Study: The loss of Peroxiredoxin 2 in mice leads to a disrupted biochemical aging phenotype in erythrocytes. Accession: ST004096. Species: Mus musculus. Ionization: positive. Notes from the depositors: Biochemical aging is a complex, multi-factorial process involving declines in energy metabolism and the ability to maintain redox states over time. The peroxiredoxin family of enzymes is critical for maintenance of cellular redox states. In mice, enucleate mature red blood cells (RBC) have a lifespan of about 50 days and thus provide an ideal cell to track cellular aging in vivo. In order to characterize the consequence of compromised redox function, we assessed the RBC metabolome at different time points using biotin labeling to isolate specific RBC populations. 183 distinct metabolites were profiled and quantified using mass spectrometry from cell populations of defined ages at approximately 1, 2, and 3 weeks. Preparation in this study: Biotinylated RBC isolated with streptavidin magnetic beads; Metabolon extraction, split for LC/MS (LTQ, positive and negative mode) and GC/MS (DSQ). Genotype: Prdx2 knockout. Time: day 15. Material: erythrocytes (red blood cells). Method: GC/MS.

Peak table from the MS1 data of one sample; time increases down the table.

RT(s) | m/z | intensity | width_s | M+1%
243 | 249.3 | 7.7e4 | 2 | -
243 | 87.3 | 6.7e4 | 1 | -
243 | 248.1 | 1.3e5 | 1 | -
244 | 248.9 | 6.3e4 | 2 | -
244 | 206.0 | 5.9e4 | 1 | -
244 | 261.4 | 2.7e5 | 2 | -
244 | 223.6 | 1.5e5 | 2 | -
244 | 316.2 | 1.4e5 | 1 | -
244 | 190.2 | 7.6e4 | 2 | -
244 | 258.5 | 6.4e4 | 1 | -
245 | 173.2 | 2.6e5 | 2 | -
245 | 115.0 | 2.3e5 | 1 | -
245 | 58.1 | 2.2e5 | 2 | -
245 | 265.1 | 1.9e5 | 2 | -
245 | 116.0 | 1.7e5 | 2 | -
245 | 205.0 | 1.6e5 | 2 | -
245 | 119.1 | 1.6e5 | 1 | -
245 | 191.1 | 1.6e5 | 3 | -
245 | 144.1 | 1.5e5 | 1 | -
245 | 86.1 | 1.4e5 | 3 | -
245 | 137.1 | 1.4e5 | 1 | -
245 | 121.0 | 1.2e5 | 2 | -
245 | 160.0 | 1.2e5 | 1 | -
245 | 134.0 | 1.1e5 | 2 | -
245 | 159.1 | 1.1e5 | 1 | -
245 | 169.0 | 1.1e5 | 1 | -
245 | 196.1 | 1.1e5 | 1 | -
245 | 118.0 | 1.0e5 | 1 | -
245 | 170.1 | 9.7e4 | 3 | -
245 | 103.1 | 9.5e4 | 2 | -
245 | 136.2 | 8.5e4 | 1 | -
245 | 98.8 | 8.2e4 | 1 | -
245 | 129.0 | 7.5e4 | 1 | -
245 | 166.4 | 7.2e4 | 1 | -
245 | 104.0 | 7.2e4 | 1 | -
245 | 143.1 | 7.1e4 | 2 | -
245 | 95.7 | 7.0e4 | 2 | -
245 | 250.1 | 7.0e4 | 1 | -
245 | 177.1 | 6.9e4 | 1 | -
245 | 122.1 | 6.2e4 | 1 | -
245 | 246.2 | 6.1e4 | 1 | -
245 | 219.0 | 6.1e4 | 2 | -
245 | 55.1 | 6.0e4 | 3 | -
245 | 51.1 | 5.8e4 | 2 | -
245 | 189.2 | 1.7e5 | 1 | -
245 | 70.0 | 1.7e5 | 1 | -
245 | 268.1 | 1.5e5 | 1 | 10
245 | 99.2 | 1.4e5 | 2 | -
245 | 134.2 | 1.3e5 | 2 | -
245 | 193.1 | 1.3e5 | 3 | -
245 | 178.1 | 1.1e5 | 1 | -
245 | 87.0 | 1.1e5 | 1 | -
245 | 172.4 | 1.1e5 | 2 | -
245 | 130.1 | 1.0e5 | 1 | -
245 | 61.0 | 9.6e4 | 2 | -
245 | 66.1 | 8.5e4 | 1 | -
245 | 107.0 | 8.1e4 | 1 | -
245 | 84.0 | 8.1e4 | 5 | -
245 | 105.0 | 8.0e4 | 1 | -
245 | 114.1 | 5.8e4 | 2 | -
245 | 76.0 | 2.1e5 | 3 | -
245 | 135.1 | 1.8e5 | 1 | -
245 | 57.1 | 1.3e5 | 1 | -
245 | 187.4 | 9.8e4 | 2 | -
245 | 205.4 | 9.6e4 | 3 | -
245 | 96.3 | 7.9e4 | 2 | -
246 | 65.6 | 7.8e4 | 1 | -
247 | 125.2 | 1.4e5 | 2 | -
247 | 109.8 | 6.8e4 | 1 | -
247 | 102.2 | 6.4e4 | 2 | -
247 | 191.7 | 1.2e5 | 1 | -
247 | 56.1 | 1.1e5 | 3 | -
247 | 221.2 | 6.3e4 | 2 | -
248 | 115.1 | 7.7e4 | 3 | -
248 | 65.9 | 7.1e4 | 1 | -
248 | 146.2 | 8.4e4 | 3 | -
248 | 50.3 | 6.9e4 | 2 | -
249 | 283.1 | 8.2e4 | 1 | -
249 | 206.2 | 1.3e5 | 2 | -
249 | 295.3 | 1.3e5 | 1 | 32
249 | 193.2 | 1.1e5 | 3 | -
250 | 189.3 | 1.1e5 | 2 | -
250 | 145.6 | 6.7e4 | 2 | -
250 | 71.0 | 7.4e4 | 7 | -
251 | 206.6 | 2.4e5 | 4 | -
251 | 151.2 | 6.5e4 | 3 | -
251 | 221.2 | 6.3e4 | 2 | -
252 | 318.1 | 1.9e5 | 1 | 13
252 | 225.2 | 1.2e5 | 1 | -
252 | 187.6 | 8.2e4 | 1 | -
252 | 132.8 | 9.8e4 | 4 | -
252 | 66.0 | 7.9e4 | 2 | -
252 | 71.2 | 7.4e4 | 2 | -
252 | 190.6 | 7.3e4 | 4 | -
253 | 170.1 | 9.0e4 | 5 | -
253 | 115.0 | 2.0e5 | 1 | -
253 | 59.1 | 1.6e5 | 2 | -
253 | 131.1 | 1.3e5 | 2 | -
253 | 130.2 | 7.2e4 | 1 | -
253 | 58.1 | 1.4e5 | 1 | -
253 | 174.1 | 1.2e5 | 1 | 21
253 | 70.1 | 9.1e4 | 1 | -
253 | 55.1 | 7.5e4 | 2 | -
254 | 280.4 | 6.4e4 | 1 | -
255 | 189.5 | 6.9e4 | 2 | -
255 | 190.3 | 8.6e4 | 1 | -
255 | 119.2 | 8.1e4 | 1 | -
255 | 170.1 | 7.3e4 | 1 | -
257 | 119.7 | 6.5e4 | 1 | -
257 | 205.2 | 6.1e4 | 2 | -
257 | 71.1 | 8.1e4 | 2 | -
257 | 145.3 | 7.3e4 | 2 | -
258 | 84.0 | 1.3e5 | 1 | -
258 | 57.1 | 1.8e5 | 1 | -
258 | 71.5 | 9.4e4 | 1 | -
259 | 295.2 | 9.3e4 | 2 | -
260 | 172.2 | 9.1e4 | 1 | -
260 | 129.4 | 2.4e5 | 2 | -
260 | 128.4 | 8.6e4 | 1 | -
260 | 70.1 | 2.1e5 | 1 | -
260 | 71.1 | 1.8e5 | 3 | -
260 | 86.1 | 1.2e5 | 2 | -
260 | 56.1 | 1.2e5 | 3 | -
261 | 99.4 | 6.8e4 | 3 | -
261 | 151.2 | 9.5e4 | 3 | -
261 | 150.4 | 9.4e4 | 1 | -
261 | 120.1 | 8.9e4 | 3 | -
261 | 145.3 | 2.3e5 | 2 | -
261 | 193.1 | 2.0e5 | 2 | 18
261 | 203.2 | 1.0e5 | 1 | -
261 | 96.2 | 9.2e4 | 4 | -
261 | 65.3 | 9.1e4 | 2 | -
261 | 103.0 | 7.0e4 | 2 | -
262 | 87.1 | 2.3e5 | 1 | -
262 | 76.1 | 2.2e5 | 3 | -
262 | 132.1 | 1.7e5 | 1 | -
262 | 134.1 | 1.5e5 | 1 | -
262 | 220.2 | 1.4e5 | 1 | -
262 | 101.0 | 1.4e5 | 1 | -
262 | 52.1 | 1.4e5 | 1 | -
262 | 102.1 | 1.3e5 | 1 | -
262 | 57.2 | 1.2e5 | 2 | -
262 | 128.9 | 1.1e5 | 1 | -
262 | 89.1 | 1.1e5 | 2 | -
262 | 135.1 | 1.0e5 | 1 | -
262 | 60.2 | 9.0e4 | 1 | -
262 | 187.4 | 6.8e4 | 3 | -
262 | 105.1 | 6.6e4 | 1 | -
262 | 144.5 | 2.0e5 | 2 | -
262 | 67.0 | 1.6e5 | 2 | -
262 | 61.1 | 1.2e5 | 2 | -
262 | 88.7 | 7.3e4 | 2 | -
262 | 170.2 | 6.1e4 | 2 | -
262 | 206.6 | 1.2e5 | 3 | -
262 | 78.0 | 8.0e4 | 1 | -
263 | 57.4 | 8.0e4 | 1 | -
264 | 70.1 | 6.8e4 | 2 | -
264 | 132.7 | 7.6e4 | 3 | -
264 | 83.9 | 7.4e4 | 2 | -
265 | 68.7 | 8.9e4 | 1 | -
265 | 59.3 | 6.6e4 | 1 | -
266 | 119.9 | 9.3e4 | 2 | -
266 | 170.0 | 7.9e4 | 2 | -
266 | 208.8 | 7.5e4 | 3 | -
266 | 95.8 | 6.4e4 | 3 | -
266 | 120.2 | 1.1e5 | 2 | 10
267 | 272.3 | 7.2e4 | 2 | -
267 | 148.9 | 7.0e4 | 3 | -
268 | 189.2 | 7.3e4 | 5 | -
268 | 104.1 | 7.1e4 | 1 | -
268 | 146.5 | 2.6e5 | 1 | -
268 | 148.1 | 1.6e5 | 2 | -
268 | 149.2 | 1.3e5 | 3 | -
268 | 272.0 | 1.3e5 | 1 | 23
268 | 100.1 | 1.0e5 | 2 | -
268 | 102.2 | 9.1e4 | 1 | -
268 | 96.1 | 9.0e4 | 2 | -
268 | 56.1 | 8.9e4 | 1 | -
268 | 151.1 | 6.7e4 | 2 | -
268 | 119.4 | 6.2e4 | 1 | -
268 | 132.6 | 5.8e4 | 1 | -
268 | 225.2 | 2.4e5 | 2 | 23
268 | 105.1 | 7.4e4 | 2 | -
268 | 177.2 | 6.1e4 | 2 | -
268 | 318.1 | 2.4e5 | 1 | 15
268 | 190.8 | 1.4e5 | 2 | -
268 | 71.3 | 1.0e5 | 3 | -
268 | 221.1 | 1.0e5 | 2 | 27
270 | 101.6 | 1.2e5 | 2 | -
270 | 206.3 | 8.2e4 | 6 | -
270 | 118.1 | 9.5e4 | 1 | -
270 | 159.6 | 8.1e4 | 1 | -
270 | 132.0 | 7.5e4 | 2 | -
270 | 86.1 | 6.9e4 | 3 | -
270 | 68.5 | 6.5e4 | 3 | -
270 | 102.1 | 1.2e5 | 1 | -
272 | 120.0 | 1.0e5 | 5 | -
272 | 99.8 | 8.3e4 | 1 | -
272 | 280.7 | 6.4e4 | 2 | -
272 | 192.2 | 1.9e5 | 12 | -
273 | 145.3 | 7.9e4 | 2 | -
274 | 282.4 | 6.4e4 | 2 | -
274 | 191.2 | 9.7e4 | 1 | -
274 | 96.0 | 6.7e4 | 2 | -
275 | 55.1 | 8.9e4 | 1 | -
275 | 206.4 | 9.7e4 | 2 | -
276 | 100.1 | 7.8e4 | 2 | -
276 | 208.1 | 1.6e5 | 9 | -
276 | 281.1 | 1.3e5 | 6 | -
276 | 209.1 | 8.3e4 | 3 | 22
276 | 282.0 | 5.8e4 | 1 | -
276 | 139.4 | 6.2e4 | 1 | -
276 | 149.2 | 2.1e5 | 1 | 16
276 | 131.1 | 1.0e5 | 2 | -
276 | 117.1 | 6.0e4 | 2 | -
276 | 143.3 | 6.0e4 | 2 | -
277 | 66.2 | 2.1e5 | 1 | -
277 | 133.1 | 1.1e5 | 3 | -
277 | 59.1 | 1.0e5 | 2 | -
277 | 58.2 | 7.8e4 | 2 | -
277 | 51.1 | 6.7e4 | 1 | -
277 | 67.1 | 6.1e4 | 2 | -
277 | 205.9 | 5.8e4 | 3 | -
278 | 206.5 | 1.2e5 | 2 | -
278 | 163.1 | 1.0e5 | 1 | 18
281 | 190.9 | 7.4e4 | 2 | -
281 | 71.2 | 2.0e5 | 2 | -
281 | 145.2 | 1.4e5 | 1 | -
281 | 103.0 | 1.2e5 | 1 | -
281 | 57.1 | 1.0e5 | 1 | -
281 | 141.0 | 7.6e4 | 2 | -
282 | 141.7 | 1.2e5 | 2 | -
282 | 116.0 | 1.2e5 | 1 | -
282 | 102.2 | 1.1e5 | 1 | -
282 | 87.1 | 1.0e5 | 1 | -
282 | 88.0 | 7.7e4 | 1 | -
282 | 115.3 | 6.8e4 | 1 | -
282 | 54.0 | 5.8e4 | 1 | -
282 | 50.8 | 6.9e4 | 2 | -
282 | 206.3 | 1.3e5 | 3 | -
283 | 132.5 | 7.4e4 | 1 | -
283 | 50.4 | 1.5e5 | 1 | -
283 | 254.5 | 1.3e5 | 1 | -
283 | 100.9 | 1.1e5 | 1 | -
283 | 99.3 | 1.1e5 | 3 | -
283 | 133.5 | 7.2e4 | 1 | -
283 | 67.3 | 6.1e4 | 2 | -
283 | 105.3 | 5.9e4 | 2 | -
283 | 80.9 | 1.9e5 | 2 | -
283 | 196.3 | 1.6e5 | 1 | -
283 | 97.0 | 1.4e5 | 1 | -
283 | 169.1 | 1.3e5 | 1 | -
283 | 195.3 | 1.2e5 | 1 | -
283 | 125.9 | 1.2e5 | 2 | -
283 | 132.0 | 1.2e5 | 3 | -
283 | 134.2 | 1.1e5 | 1 | -
283 | 60.1 | 9.4e4 | 1 | -
283 | 269.3 | 9.1e4 | 1 | -
283 | 96.0 | 8.8e4 | 3 | -
283 | 168.4 | 6.1e4 | 1 | -
283 | 241.2 | 6.0e4 | 1 | -
284 | 270.2 | 2.6e5 | 1 | 12
284 | 99.0 | 2.6e5 | 1 | -
284 | 131.1 | 2.4e5 | 2 | -
284 | 149.1 | 2.4e5 | 2 | 16
284 | 119.2 | 2.1e5 | 2 | -
284 | 107.2 | 1.9e5 | 1 | -
284 | 81.1 | 1.7e5 | 2 | -
284 | 61.2 | 1.4e5 | 2 | -
284 | 145.3 | 1.4e5 | 2 | -
284 | 68.3 | 1.3e5 | 2 | -
284 | 104.0 | 1.2e5 | 1 | -
284 | 171.1 | 1.2e5 | 1 | -
284 | 64.0 | 9.4e4 | 1 | -
284 | 194.6 | 9.1e4 | 2 | -
284 | 53.1 | 8.4e4 | 2 | -
284 | 106.2 | 6.6e4 | 1 | -
284 | 65.2 | 6.1e4 | 1 | -
284 | 169.4 | 1.7e5 | 2 | -
284 | 68.1 | 1.6e5 | 1 | -
284 | 82.0 | 1.0e5 | 1 | -
284 | 280.8 | 9.2e4 | 1 | -
284 | 125.4 | 5.8e4 | 2 | -
284 | 102.6 | 8.7e4 | 2 | -
285 | 146.2 | 2.4e5 | 1 | -
285 | 133.0 | 1.8e5 | 1 | -
285 | 191.1 | 1.3e5 | 2 | -
285 | 114.1 | 1.8e5 | 1 | -
285 | 145.9 | 1.7e5 | 1 | -
285 | 103.1 | 1.3e5 | 2 | -
285 | 193.1 | 1.3e5 | 2 | -
285 | 66.1 | 9.4e4 | 2 | -
285 | 207.9 | 9.2e4 | 1 | -
285 | 94.1 | 8.3e4 | 1 | -
285 | 217.2 | 6.9e4 | 2 | -
285 | 193.3 | 7.5e4 | 3 | -
286 | 191.5 | 8.3e4 | 2 | -
286 | 168.1 | 6.3e4 | 1 | -
286 | 68.1 | 2.2e5 | 1 | -
286 | 96.2 | 2.0e5 | 1 | -
286 | 101.9 | 1.1e5 | 2 | -
286 | 206.2 | 8.8e4 | 2 | -
286 | 95.1 | 7.8e4 | 2 | -
287 | 102.1 | 8.7e4 | 2 | -
287 | 187.7 | 7.8e4 | 2 | -
288 | 146.7 | 2.2e5 | 1 | -
289 | 65.2 | 6.4e4 | 1 | -
289 | 267.1 | 1.2e5 | 3 | -
289 | 205.9 | 8.4e4 | 1 | -
290 | 266.7 | 7.5e4 | 1 | -
290 | 187.6 | 6.8e4 | 2 | -
290 | 86.1 | 9.5e4 | 2 | -
290 | 206.5 | 1.2e5 | 3 | -
290 | 119.8 | 9.5e4 | 3 | -
290 | 78.0 | 6.8e4 | 3 | -
291 | 54.3 | 1.7e5 | 2 | -
291 | 80.3 | 1.1e5 | 2 | -
291 | 97.1 | 7.4e4 | 1 | -
291 | 283.2 | 5.7e4 | 1 | -
291 | 91.0 | 2.3e5 | 1 | -
291 | 66.1 | 1.7e5 | 2 | -
291 | 89.1 | 1.6e5 | 1 | -
291 | 61.1 | 1.6e5 | 1 | 12
291 | 57.2 | 1.2e5 | 2 | -
291 | 58.2 | 1.0e5 | 2 | -
291 | 79.1 | 9.7e4 | 1 | -
291 | 107.1 | 9.5e4 | 1 | -
291 | 80.1 | 5.9e4 | 2 | -
291 | 99.1 | 6.4e4 | 2 | -
291 | 53.1 | 6.1e4 | 2 | -
291 | 60.1 | 5.8e4 | 2 | -
292 | 154.1 | 1.4e5 | 2 | 20
292 | 169.1 | 1.1e5 | 1 | -
292 | 96.1 | 7.1e4 | 2 | -
292 | 96.4 | 6.2e4 | 2 | -
292 | 101.8 | 6.0e4 | 1 | -
293 | 208.1 | 1.8e5 | 4 | -
293 | 145.4 | 9.0e4 | 2 | -
293 | 116.1 | 9.4e4 | 2 | -
293 | 140.7 | 6.8e4 | 1 | -
293 | 101.1 | 1.6e5 | 2 | -
293 | 142.1 | 1.6e5 | 2 | -
293 | 146.3 | 1.5e5 | 3 | -
293 | 71.3 | 1.0e5 | 4 | -
293 | 68.3 | 8.2e4 | 1 | -
293 | 87.1 | 8.1e4 | 1 | -
293 | 84.0 | 7.8e4 | 3 | -
293 | 100.1 | 7.0e4 | 4 | -
293 | 115.1 | 6.6e4 | 1 | -
293 | 133.2 | 6.1e4 | 3 | -
293 | 203.1 | 1.5e5 | 1 | -
293 | 193.2 | 9.8e4 | 1 | -
294 | 205.0 | 8.3e4 | 3 | -
294 | 195.3 | 6.6e4 | 1 | -
294 | 187.1 | 6.3e4 | 2 | -
294 | 170.1 | 6.2e4 | 5 | -
294 | 282.1 | 6.2e4 | 3 | -
295 | 130.5 | 6.8e4 | 3 | -
295 | 176.0 | 2.3e5 | 1 | -
295 | 204.1 | 2.1e5 | 1 | -
295 | 66.1 | 2.1e5 | 1 | -
295 | 100.5 | 1.5e5 | 1 | -
295 | 131.0 | 1.4e5 | 1 | -
295 | 133.0 | 1.3e5 | 2 | -
295 | 177.0 | 8.4e4 | 1 | -
295 | 117.1 | 7.1e4 | 2 | -
295 | 87.1 | 7.1e4 | 1 | -
295 | 132.0 | 6.7e4 | 3 | -
295 | 60.1 | 5.9e4 | 1 | -
295 | 130.1 | 5.8e4 | 2 | -
295 | 59.1 | 1.7e5 | 2 | -
295 | 80.5 | 1.3e5 | 1 | 10
295 | 58.1 | 9.7e4 | 1 | -
295 | 267.2 | 8.8e4 | 2 | -
296 | 100.1 | 7.5e4 | 2 | -
296 | 280.3 | 5.9e4 | 2 | -
297 | 209.1 | 1.1e5 | 6 | 22
297 | 189.3 | 7.0e4 | 3 | -
298 | 133.3 | 9.9e4 | 2 | -
298 | 163.1 | 6.0e4 | 1 | -
299 | 146.3 | 1.3e5 | 2 | -
299 | 149.1 | 7.4e4 | 3 | -
300 | 282.0 | 7.1e4 | 1 | -
300 | 77.4 | 6.6e4 | 1 | -
300 | 129.6 | 7.2e4 | 2 | -
301 | 131.1 | 1.5e5 | 1 | -
301 | 59.1 | 1.3e5 | 2 | -
301 | 144.3 | 1.3e5 | 1 | -
301 | 189.0 | 8.6e4 | 2 | -
301 | 74.1 | 2.6e5 | 2 | -
301 | 203.2 | 1.0e5 | 2 | -
301 | 187.5 | 1.0e5 | 2 | -
301 | 86.2 | 8.6e4 | 1 | -
301 | 117.4 | 6.9e4 | 3 | -
301 | 58.2 | 9.7e4 | 2 | -
301 | 145.3 | 9.2e4 | 1 | -
301 | 148.2 | 1.1e5 | 3 | -
301 | 204.3 | 6.2e4 | 1 | -
302 | 146.7 | 2.1e5 | 2 | -
302 | 206.5 | 1.7e5 | 2 | -
